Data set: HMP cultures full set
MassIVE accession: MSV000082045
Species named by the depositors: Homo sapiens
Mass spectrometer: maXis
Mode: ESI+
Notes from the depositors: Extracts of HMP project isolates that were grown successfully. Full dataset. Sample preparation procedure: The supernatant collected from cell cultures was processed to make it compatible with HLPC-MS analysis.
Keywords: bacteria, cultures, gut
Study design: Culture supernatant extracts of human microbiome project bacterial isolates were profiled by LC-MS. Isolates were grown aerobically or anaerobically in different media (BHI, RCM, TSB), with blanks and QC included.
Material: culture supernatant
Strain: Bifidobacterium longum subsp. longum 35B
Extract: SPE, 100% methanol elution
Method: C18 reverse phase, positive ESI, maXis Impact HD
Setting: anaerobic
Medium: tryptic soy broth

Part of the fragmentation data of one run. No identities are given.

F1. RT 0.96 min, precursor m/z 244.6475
-----
84.0793 [74]
86.0960 [43]
103.0526 [15]
108.0794 [15]
110.0716 [17]
120.0831 [90]
121.0618 [67]
123.0886 [17]
129.1017 [51]
130.0514 [20]
130.0857 [62]
130.1071 [21]
132.1051 [12]
136.1021 [12]
144.0686 [22]
146.0683 [25]
147.0760 [36]
147.1129 [90]
153.1064 [12]
154.0755 [13]
184.1692 [12]
186.0455 [12]
193.1445 [16]
199.0980 [12]
217.1336 [100]
219.1411 [13]
226.1517 [26]
227.1412 [40]
-----

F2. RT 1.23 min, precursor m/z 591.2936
-----
86.0969 [2]
110.0702 [14]
129.1020 [4]
148.0627 [3]
157.0972 [3]
178.1338 [6]
185.0935 [3]
217.0831 [2]
223.1548 [16]
224.1604 [3]
235.0928 [4]
240.1328 [3]
244.1306 [5]
251.1511 [6]
252.1501 [2]
332.1450 [30]
333.1502 [6]
361.1986 [4]
424.7177 [4]
425.2155 [2]
425.7233 [4]
474.2526 [6]
474.7469 [3]
517.7656 [6]
518.2767 [2]
582.2898 [4]
582.7883 [3]
591.2930 [100]
-----

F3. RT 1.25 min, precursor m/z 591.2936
-----
84.0789 [3]
86.0959 [3]
110.0705 [17]
129.1012 [3]
148.0591 [3]
157.0981 [2]
178.1325 [9]
185.0925 [5]
223.1553 [14]
235.0923 [5]
239.1534 [2]
240.1374 [3]
244.1283 [4]
251.1506 [11]
332.1454 [37]
333.1490 [4]
361.2011 [3]
424.7180 [5]
425.7234 [4]
460.2490 [2]
474.2495 [11]
474.7522 [3]
517.7642 [6]
518.2691 [3]
582.2878 [6]
582.7920 [2]
583.2789 [2]
591.2932 [100]
-----

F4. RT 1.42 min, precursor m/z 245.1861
-----
84.0813 [63]
85.0828 [8]
86.0959 [100]
87.0994 [7]
99.0739 [5]
107.0492 [4]
110.0244 [4]
110.0737 [5]
118.0854 [4]
120.0800 [19]
129.1007 [42]
130.0612 [9]
130.0853 [32]
130.1037 [9]
132.0792 [5]
147.0714 [4]
147.1125 [26]
148.1110 [6]
154.0706 [10]
156.0768 [6]
168.0926 [5]
182.1527 [10]
208.7542 [6]
209.1660 [5]
227.1757 [5]
227.2291 [5]
228.0951 [4]
245.1882 [76]
-----

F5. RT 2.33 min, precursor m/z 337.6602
-----
84.0394 [6]
86.0912 [3]
115.0804 [2]
120.0737 [5]
130.0421 [18]
136.0684 [11]
143.1094 [72]
144.1127 [4]
147.0677 [21]
171.1027 [14]
227.0892 [10]
233.1157 [18]
234.1181 [2]
244.1154 [100]
245.1189 [11]
261.1091 [13]
268.1499 [5]
-----

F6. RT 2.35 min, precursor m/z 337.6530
-----
84.0365 [6]
84.0749 [8]
86.0894 [18]
104.0449 [10]
110.0606 [6]
120.0711 [17]
129.0909 [7]
130.0394 [15]
136.0659 [10]
143.1059 [100]
144.1087 [8]
147.0645 [17]
159.0764 [4]
166.0731 [13]
171.0991 [31]
175.1032 [6]
183.1337 [4]
217.1147 [4]
227.0841 [11]
229.1364 [20]
230.1391 [4]
233.1100 [18]
244.1094 [88]
245.1075 [7]
255.0915 [4]
261.1053 [16]
272.1133 [14]
273.1345 [4]
-----

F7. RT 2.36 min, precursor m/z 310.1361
-----
84.0717 [11]
104.0418 [72]
105.0444 [4]
106.0377 [3]
120.0678 [9]
129.0885 [8]
130.0727 [6]
147.0977 [13]
199.0955 [4]
201.0863 [2]
217.1114 [16]
226.1320 [9]
244.1411 [100]
245.1100 [11]
245.1391 [11]
286.1368 [8]
310.1367 [3]
-----

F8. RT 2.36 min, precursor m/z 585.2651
-----
84.0359 [2]
86.0873 [13]
101.0607 [3]
131.1041 [9]
169.1176 [2]
183.0940 [3]
197.1091 [4]
198.1054 [2]
199.0875 [13]
208.0787 [3]
214.1348 [2]
225.1009 [2]
226.0968 [4]
227.0798 [12]
229.0943 [7]
242.1252 [13]
244.1051 [3]
247.1033 [3]
325.1555 [3]
326.1394 [2]
344.1467 [100]
345.1499 [16]
346.1520 [2]
438.2266 [3]
468.2017 [2]
486.2056 [4]
585.2651 [28]
-----

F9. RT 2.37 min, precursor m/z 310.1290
-----
84.0700 [13]
101.0952 [2]
104.0393 [79]
105.0415 [3]
106.0352 [4]
116.0553 [4]
120.0654 [14]
129.0860 [9]
130.0704 [10]
147.0943 [18]
199.0905 [4]
201.0799 [3]
217.1075 [16]
218.1113 [3]
226.1258 [8]
244.1349 [100]
245.1008 [12]
245.1241 [11]
286.1302 [8]
300.1344 [4]
-----

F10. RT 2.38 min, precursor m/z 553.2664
-----
86.0854 [4]
120.0656 [9]
130.0333 [5]
136.0581 [8]
147.0578 [15]
169.1131 [3]
183.1271 [10]
211.1181 [12]
227.0741 [5]
244.0990 [100]
245.0834 [51]
246.0863 [5]
283.1089 [5]
310.1742 [8]
343.1552 [7]
407.2151 [2]
440.1958 [4]
553.2660 [80]
-----

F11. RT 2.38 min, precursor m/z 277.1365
-----
84.0338 [47]
84.0703 [9]
85.0379 [5]
86.0859 [84]
87.0892 [5]
98.0467 [9]
101.0583 [9]
102.0430 [5]
107.0367 [8]
110.0574 [5]
115.0747 [6]
119.0346 [6]
120.0659 [10]
130.0339 [52]
136.0590 [23]
147.0579 [24]
169.1132 [27]
171.0919 [4]
183.1263 [37]
184.1290 [8]
190.1153 [12]
197.1035 [14]
211.1178 [100]
212.1197 [15]
227.0732 [30]
244.0994 [57]
245.0999 [6]
249.1317 [5]
-----

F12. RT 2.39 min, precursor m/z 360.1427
-----
86.0834 [5]
104.0370 [20]
116.0535 [2]
120.0634 [2]
181.0702 [4]
200.1108 [3]
201.0768 [10]
217.1028 [2]
229.0668 [11]
229.1212 [100]
230.1239 [9]
360.1425 [34]
-----

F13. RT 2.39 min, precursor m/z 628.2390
-----
127.0677 [8]
132.0825 [3]
141.0814 [4]
155.0584 [15]
159.0531 [3]
169.0722 [3]
186.0969 [10]
187.0440 [3]
197.0993 [4]
214.0862 [4]
243.0990 [5]
256.0917 [3]
284.0828 [14]
302.0902 [2]
397.1504 [2]
415.1579 [100]
416.1605 [23]
417.1629 [3]
497.1630 [3]
628.2378 [8]
-----

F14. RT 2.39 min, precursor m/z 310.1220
-----
84.0310 [6]
84.0677 [33]
85.0550 [5]
86.0830 [24]
104.0366 [99]
105.0402 [7]
110.0518 [8]
112.1003 [6]
116.0519 [16]
120.0626 [25]
129.0840 [17]
130.0306 [18]
130.0674 [15]
147.0551 [6]
147.0905 [23]
153.0780 [5]
155.0956 [6]
199.0827 [6]
201.0918 [13]
206.0680 [7]
212.1064 [7]
217.1053 [14]
226.1230 [10]
244.1316 [100]
245.1088 [19]
251.0776 [6]
279.0831 [5]
286.1202 [6]
-----

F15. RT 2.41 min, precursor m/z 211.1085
-----
86.0814 [11]
87.0837 [1]
98.0429 [5]
114.0715 [3]
126.0213 [1]
126.0573 [1]
127.0647 [1]
138.1045 [7]
139.1054 [1]
153.0387 [2]
154.0473 [13]
155.0529 [2]
155.1280 [4]
183.1191 [13]
184.1209 [1]
194.0841 [1]
211.1083 [100]
-----

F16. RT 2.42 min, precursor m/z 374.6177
-----
84.0278 [7]
84.0641 [6]
102.0350 [8]
104.0326 [10]
120.0578 [6]
122.0363 [3]
129.0776 [7]
130.0611 [6]
140.0435 [4]
147.0845 [12]
167.0495 [63]
168.0522 [6]
185.0568 [29]
186.0599 [3]
215.0441 [12]
217.0924 [17]
218.0952 [3]
226.1118 [8]
233.0510 [40]
234.0535 [4]
243.0340 [5]
244.1192 [100]
245.1027 [15]
261.0407 [4]
340.0674 [4]
-----

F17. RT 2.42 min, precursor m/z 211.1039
-----
86.0796 [13]
87.0817 [1]
98.0409 [4]
113.0499 [1]
114.0702 [2]
127.0623 [2]
137.0430 [1]
138.1014 [5]
153.0363 [1]
154.0442 [12]
155.0478 [1]
155.1245 [3]
183.1137 [8]
184.1182 [1]
194.0809 [1]
211.1037 [100]
-----

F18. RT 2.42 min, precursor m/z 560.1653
-----
86.0803 [6]
120.0576 [21]
121.0610 [2]
141.0753 [28]
142.0780 [4]
169.0644 [26]
217.0914 [8]
244.0829 [4]
245.0668 [100]
246.0707 [12]
247.0673 [2]
298.0987 [3]
316.1058 [16]
317.1104 [4]
392.1066 [22]
393.1081 [5]
413.1385 [3]
489.1434 [6]
560.1651 [75]
-----

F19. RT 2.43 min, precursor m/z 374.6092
-----
84.0254 [12]
84.0631 [11]
86.0771 [7]
102.0334 [9]
104.0302 [12]
116.0459 [6]
120.0551 [10]
122.0344 [5]
129.0751 [8]
130.0586 [11]
140.0403 [5]
147.0814 [19]
167.0458 [67]
168.0480 [7]
185.0525 [34]
215.0395 [11]
217.0871 [19]
218.0885 [3]
226.1065 [8]
233.0462 [41]
234.0487 [4]
243.0303 [4]
244.1135 [100]
245.0803 [11]
245.0919 [10]
245.1154 [12]
261.0345 [4]
340.0603 [3]
-----

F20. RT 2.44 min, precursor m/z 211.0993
-----
86.0772 [13]
98.0386 [5]
114.0662 [5]
117.0352 [1]
125.0415 [1]
127.0595 [1]
138.0984 [4]
153.0307 [2]
154.0409 [9]
155.0422 [1]
155.1223 [2]
166.0913 [1]
167.1203 [1]
183.1101 [13]
184.1134 [1]
195.0509 [4]
196.0502 [1]
211.0995 [100]
-----

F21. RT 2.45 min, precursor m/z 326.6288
-----
84.0243 [8]
86.0758 [34]
115.0590 [3]
130.0188 [16]
147.0417 [24]
169.0934 [23]
185.1212 [44]
186.1239 [4]
191.1014 [5]
197.0822 [15]
198.0807 [3]
211.0952 [3]
213.1096 [18]
227.0495 [15]
244.0718 [100]
245.0741 [10]
310.1401 [16]
311.1425 [2]
-----

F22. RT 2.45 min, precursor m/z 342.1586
-----
86.0760 [13]
183.1061 [9]
211.0952 [11]
229.1011 [100]
230.1034 [9]
342.1578 [20]
-----

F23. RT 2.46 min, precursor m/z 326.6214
-----
84.0225 [7]
86.0740 [28]
101.0444 [3]
115.0558 [3]
130.0162 [12]
147.0383 [20]
169.0899 [22]
185.1173 [40]
186.1211 [4]
191.0981 [5]
197.0776 [15]
198.0756 [2]
211.0911 [3]
213.1053 [19]
227.0443 [15]
244.0665 [100]
245.0696 [9]
310.1331 [13]
311.1355 [3]
-----

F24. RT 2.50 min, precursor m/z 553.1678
-----
86.0703 [5]
87.0284 [3]
125.0327 [3]
167.0307 [7]
183.0941 [6]
184.0523 [5]
195.0178 [4]
211.0803 [9]
212.0132 [2]
212.0393 [12]
213.0405 [2]
229.0856 [36]
230.0449 [10]
230.0879 [4]
239.0667 [5]
245.0398 [2]
267.0546 [3]
308.0683 [2]
309.0526 [9]
310.0541 [2]
325.0893 [19]
326.0772 [5]
343.0944 [9]
344.0962 [2]
440.1179 [18]
441.1220 [4]
536.1490 [3]
553.1678 [100]
-----

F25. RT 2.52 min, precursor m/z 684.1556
-----
86.0661 [16]
133.0144 [2]
169.0500 [3]
213.0125 [4]
215.0646 [25]
216.0667 [3]
229.0758 [4]
230.0337 [100]
231.0361 [11]
243.0502 [39]
244.0514 [5]
329.0672 [7]
342.0852 [2]
356.0944 [28]
357.0974 [5]
413.0881 [3]
427.1434 [7]
455.1289 [30]
456.1319 [8]
684.1549 [19]
-----

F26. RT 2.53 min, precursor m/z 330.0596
-----
84.0135 [9]
86.0667 [16]
102.0201 [12]
116.0307 [14]
120.0396 [34]
128.0618 [6]
130.0044 [13]
141.0538 [9]
143.0680 [29]
148.0104 [22]
169.0344 [12]
169.0742 [7]
171.0531 [16]
172.0513 [4]
185.0987 [10]
194.0562 [16]
197.0612 [5]
215.0616 [4]
217.0573 [51]
218.0608 [6]
227.0262 [13]
229.0747 [9]
245.0295 [100]
246.0457 [6]
268.0724 [30]
269.0765 [4]
273.0638 [6]
316.0588 [12]
-----

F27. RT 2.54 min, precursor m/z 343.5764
-----
86.0641 [4]
112.0452 [14]
113.0290 [3]
115.0435 [2]
120.0358 [9]
127.0394 [11]
140.0299 [3]
142.0448 [31]
152.0260 [2]
154.0399 [3]
155.0237 [7]
156.0372 [15]
157.0497 [5]
169.0457 [18]
183.0811 [5]
185.0969 [2]
186.0664 [14]
197.0308 [8]
214.0509 [37]
215.0535 [3]
216.0529 [4]
217.0530 [5]
229.0701 [100]
230.0735 [11]
243.0437 [2]
310.0853 [3]
311.0691 [12]
-----

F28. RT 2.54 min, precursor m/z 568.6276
-----
84.0494 [3]
86.0640 [5]
115.0436 [4]
129.0542 [9]
133.0112 [4]
183.0823 [2]
197.0554 [3]
198.0506 [7]
213.0083 [8]
226.0350 [20]
227.0373 [2]
228.0864 [2]
230.0287 [100]
231.0312 [11]
329.0605 [3]
339.0780 [8]
468.0729 [6]
-----

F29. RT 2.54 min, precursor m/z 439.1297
-----
86.0648 [17]
87.0672 [2]
98.0231 [9]
126.0080 [7]
183.0816 [31]
184.0856 [2]
195.0409 [2]
201.0481 [2]
211.0662 [56]
212.0683 [5]
229.0702 [58]
230.0742 [6]
308.0855 [2]
326.0871 [100]
327.0901 [14]
439.1299 [29]
-----

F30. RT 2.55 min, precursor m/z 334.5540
-----
86.0623 [42]
87.0649 [3]
88.0046 [5]
115.0399 [3]
120.0327 [7]
125.0221 [9]
132.0499 [4]
141.0471 [11]
143.0620 [6]
156.0411 [16]
166.0228 [5]
167.0154 [21]
183.0403 [5]
183.0779 [5]
184.0349 [17]
195.0004 [7]
201.0448 [100]
202.0470 [9]
212.0201 [54]
213.0213 [6]
229.0266 [7]
229.0644 [47]
230.0676 [6]
239.0449 [4]
263.0379 [3]
264.0310 [5]
309.0244 [7]
326.0444 [6]
-----

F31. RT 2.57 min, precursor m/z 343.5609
-----
84.0100 [7]
86.0606 [44]
110.0261 [5]
112.0410 [9]
116.0227 [32]
120.0306 [13]
127.0352 [10]
132.0461 [27]
136.0214 [4]
140.0829 [4]
142.0395 [31]
154.0347 [5]
155.0170 [8]
156.0266 [10]
157.0437 [4]
164.0119 [5]
169.0368 [20]
183.0356 [20]
186.0577 [10]
197.0204 [12]
214.0405 [31]
217.0448 [9]
225.0050 [6]
229.0607 [100]
230.0625 [8]
231.0723 [4]
252.9886 [11]
311.0540 [10]
-----

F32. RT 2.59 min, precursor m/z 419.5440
-----
86.0585 [5]
116.0195 [4]
120.0279 [7]
127.0306 [11]
133.0016 [8]
155.0133 [25]
156.0155 [2]
183.0695 [11]
212.9940 [13]
217.0389 [22]
218.0422 [4]
230.0135 [100]
231.0155 [9]
240.0657 [3]
245.0215 [15]
246.0257 [2]
252.0243 [11]
337.0764 [36]
338.0800 [8]
365.0590 [30]
366.0598 [6]
399.0288 [13]
400.0331 [3]
-----

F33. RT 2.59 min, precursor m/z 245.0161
-----
98.0140 [6]
103.0059 [1]
120.0251 [38]
121.0283 [3]
130.9883 [1]
137.0080 [1]
152.9951 [2]
154.0024 [21]
155.0035 [1]
172.0330 [3]
217.0340 [7]
218.0361 [1]
245.0159 [100]
-----

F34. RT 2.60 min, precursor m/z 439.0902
-----
86.0566 [38]
98.0148 [6]
116.0170 [23]
125.9971 [3]
183.0650 [53]
184.0679 [6]
211.0473 [100]
212.0497 [11]
213.0619 [3]
229.0499 [33]
230.0533 [3]
296.0969 [3]
324.0798 [59]
325.0827 [10]
326.0580 [36]
327.0612 [6]
439.0907 [81]
-----

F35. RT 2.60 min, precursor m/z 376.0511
-----
86.0562 [5]
103.0059 [2]
120.0257 [32]
121.0278 [3]
132.0399 [2]
183.0646 [2]
185.0788 [3]
217.0334 [18]
229.0498 [100]
230.0520 [9]
245.0157 [19]
376.0508 [31]
-----

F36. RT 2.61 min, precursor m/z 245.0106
-----
98.0126 [6]
103.0048 [1]
120.0227 [35]
121.0252 [3]
125.0101 [1]
152.9928 [2]
153.9995 [15]
172.0292 [3]
217.0292 [6]
218.0302 [1]
245.0107 [100]
-----

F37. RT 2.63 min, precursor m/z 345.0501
-----
83.0194 [4]
86.0537 [35]
95.0130 [2]
110.0160 [100]
111.0172 [5]
116.0126 [52]
117.0144 [3]
137.9991 [8]
161.0275 [2]
165.9774 [11]
178.0450 [30]
179.0486 [3]
183.0580 [6]
206.0269 [4]
211.0388 [7]
217.0409 [8]
223.0446 [57]
224.0463 [6]
229.0410 [68]
230.0442 [7]
233.0250 [4]
234.0085 [8]
251.0257 [97]
252.0286 [10]
261.0080 [4]
279.0058 [2]
324.0703 [3]
330.0294 [4]
-----

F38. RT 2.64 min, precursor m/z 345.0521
-----
83.0194 [2]
86.0540 [32]
92.9990 [2]
95.0148 [2]
110.0168 [100]
111.0193 [5]
116.0131 [48]
137.9982 [8]
165.9794 [14]
178.0471 [34]
179.0494 [2]
183.0611 [6]
190.0392 [3]
206.0287 [5]
211.0381 [4]
217.0440 [10]
223.0460 [59]
224.0493 [7]
229.0421 [53]
230.0468 [8]
233.0262 [3]
234.0104 [11]
251.0270 [92]
252.0280 [8]
261.0051 [3]
319.0582 [2]
330.0316 [4]
331.0151 [2]
-----

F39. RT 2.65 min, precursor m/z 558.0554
-----
171.0644 [3]
199.0464 [3]
229.0428 [4]
263.0097 [27]
264.0128 [4]
327.0507 [3]
360.0152 [100]
361.0175 [21]
-----

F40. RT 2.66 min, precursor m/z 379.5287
-----
84.0043 [27]
86.0561 [19]
102.0061 [48]
118.0298 [100]
120.0232 [57]
141.0350 [18]
143.0497 [68]
169.0164 [16]
169.0529 [14]
171.0317 [67]
183.0271 [19]
185.0756 [11]
194.0300 [10]
199.0134 [37]
217.0308 [93]
218.0317 [14]
226.9947 [64]
229.0098 [31]
244.0142 [10]
245.0124 [75]
247.0109 [13]
268.0404 [64]
316.0163 [9]
326.0175 [17]
342.0225 [13]
344.0195 [75]
345.0225 [12]
373.9946 [10]
-----

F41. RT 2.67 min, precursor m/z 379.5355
-----
84.0063 [23]
86.0559 [13]
102.0076 [45]
116.0165 [17]
118.0333 [100]
120.0260 [28]
141.0361 [11]
143.0528 [60]
171.0362 [38]
183.0317 [15]
185.0810 [12]
197.0375 [9]
199.0196 [25]
217.0361 [72]
218.0405 [14]
226.9996 [47]
228.0037 [9]
229.0124 [22]
244.0175 [26]
245.0180 [75]
246.0208 [11]
247.0194 [10]
253.0405 [11]
268.0456 [52]
316.0243 [12]
326.0211 [18]
342.0289 [10]
344.0249 [66]
-----

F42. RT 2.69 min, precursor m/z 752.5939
-----
86.0587 [10]
120.0277 [11]
155.0131 [12]
169.0608 [10]
173.0519 [9]
183.0691 [15]
198.0380 [13]
199.0219 [11]
215.0454 [100]
216.0478 [9]
217.0402 [15]
226.0196 [34]
229.0549 [19]
230.0142 [12]
245.0212 [9]
316.0507 [11]
340.0147 [32]
344.0320 [15]
453.0484 [24]
530.0654 [12]
588.0501 [12]
635.0718 [18]
636.0610 [15]
638.0744 [14]
653.0764 [60]
654.0759 [17]
749.0206 [11]
751.0407 [9]
-----

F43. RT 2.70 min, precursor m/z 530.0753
-----
86.0605 [5]
120.0299 [6]
127.0326 [18]
155.0160 [23]
183.0738 [3]
229.0588 [100]
230.0611 [11]
245.0249 [2]
274.0412 [4]
284.0209 [3]
302.0241 [11]
303.0257 [2]
376.0649 [8]
399.0337 [2]
442.0810 [3]
530.0750 [16]
-----

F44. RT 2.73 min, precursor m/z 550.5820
-----
86.0632 [3]
116.0258 [4]
120.0342 [5]
127.0379 [4]
133.0089 [4]
136.0230 [27]
137.0260 [2]
155.0218 [18]
183.0783 [10]
213.0056 [9]
217.0506 [12]
218.0540 [2]
229.0677 [2]
230.0254 [100]
231.0267 [12]
235.0545 [14]
236.0589 [3]
240.0795 [4]
245.0335 [9]
252.0368 [4]
263.0382 [8]
326.0826 [3]
337.0949 [12]
338.0963 [3]
360.0557 [4]
365.0779 [18]
366.0811 [4]
399.0511 [4]
-----

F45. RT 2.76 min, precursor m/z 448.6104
-----
84.0150 [24]
86.0668 [41]
98.0252 [10]
101.0353 [31]
116.0304 [100]
120.0375 [51]
126.0102 [16]
127.0425 [10]
136.0284 [43]
137.0290 [12]
155.0270 [9]
171.0897 [68]
195.0454 [11]
197.0594 [10]
199.0733 [28]
217.0582 [35]
218.0626 [9]
226.0408 [10]
227.0238 [24]
229.0754 [33]
235.0618 [19]
236.0670 [9]
245.0413 [22]
246.0461 [9]
342.0639 [26]
383.0970 [11]
384.0962 [14]
427.1215 [10]
-----

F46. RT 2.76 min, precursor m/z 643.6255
-----
84.0148 [8]
86.0658 [18]
101.0354 [12]
120.0379 [22]
126.0117 [9]
178.0725 [20]
180.0405 [13]
195.0459 [11]
198.0440 [12]
199.0378 [15]
216.0484 [20]
217.0574 [12]
227.0242 [28]
229.0389 [10]
229.0744 [12]
244.0452 [10]
245.0353 [17]
279.0764 [10]
291.1162 [8]
297.0758 [8]
319.1016 [10]
326.0930 [9]
342.0619 [15]
344.0631 [100]
345.0633 [15]
455.1042 [13]
583.1218 [43]
584.1234 [13]
-----

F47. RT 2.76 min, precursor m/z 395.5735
-----
86.0663 [32]
110.0351 [12]
115.0447 [11]
116.0304 [72]
120.0391 [44]
136.0272 [100]
152.0187 [16]
155.0264 [19]
158.0005 [15]
177.0397 [19]
180.0427 [31]
217.0581 [44]
223.0645 [64]
227.0410 [20]
229.0740 [74]
233.0516 [12]
245.0399 [17]
251.0523 [18]
255.0213 [13]
261.0262 [17]
268.0789 [14]
302.0436 [16]
318.0369 [22]
348.0464 [26]
390.0420 [14]
393.0624 [17]
394.0473 [18]
394.0733 [18]
-----

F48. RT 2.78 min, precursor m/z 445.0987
-----
86.0675 [6]
91.0241 [3]
116.0329 [5]
119.0084 [5]
120.0407 [13]
127.0445 [9]
136.0307 [100]
137.0342 [10]
155.0301 [17]
183.0896 [3]
217.0624 [21]
218.0635 [4]
229.0793 [51]
230.0811 [9]
235.0663 [48]
236.0697 [9]
245.0476 [21]
246.0484 [3]
252.0514 [3]
263.0531 [16]
286.0812 [12]
302.0523 [4]
360.0749 [3]
383.1035 [56]
384.1060 [11]
399.0708 [28]
400.0757 [8]
417.0757 [2]
-----

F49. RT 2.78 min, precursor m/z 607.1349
-----
86.0679 [8]
116.0327 [3]
120.0399 [7]
127.0446 [4]
133.0156 [5]
136.0305 [18]
155.0299 [13]
183.0892 [9]
185.1039 [11]
213.0169 [8]
213.0903 [9]
217.0612 [9]
229.0807 [4]
230.0375 [100]
231.0397 [10]
240.0917 [3]
245.0477 [9]
252.0509 [4]
259.0693 [4]
261.0389 [3]
287.0547 [4]
337.1105 [7]
365.0980 [13]
376.0985 [4]
399.0702 [3]
473.1125 [2]
594.1302 [7]
595.1285 [2]
-----

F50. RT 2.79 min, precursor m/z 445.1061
-----
86.0695 [6]
116.0337 [3]
119.0112 [6]
120.0430 [10]
127.0462 [12]
136.0330 [100]
137.0350 [11]
155.0322 [19]
217.0662 [25]
218.0683 [3]
229.0840 [56]
230.0847 [7]
235.0711 [56]
236.0732 [8]
245.0529 [21]
246.0549 [4]
252.0548 [2]
263.0577 [16]
286.0876 [12]
302.0527 [3]
337.1172 [4]
342.0743 [3]
360.0791 [3]
371.0936 [3]
383.1100 [56]
384.1120 [12]
399.0790 [29]
400.0798 [5]
-----

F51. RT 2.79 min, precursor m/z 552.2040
-----
86.0695 [24]
98.0293 [3]
116.0342 [5]
120.0432 [4]
136.0321 [3]
155.0328 [2]
183.0920 [24]
184.0966 [3]
200.0767 [5]
211.0779 [31]
212.0827 [6]
215.0723 [9]
217.0644 [2]
229.0836 [100]
230.0410 [9]
230.0854 [12]
235.0705 [2]
244.0545 [3]
245.0347 [3]
324.1277 [36]
325.1302 [7]
326.1071 [6]
342.1321 [12]
343.1374 [3]
365.1062 [2]
421.1496 [3]
439.1571 [9]
552.2037 [92]
-----
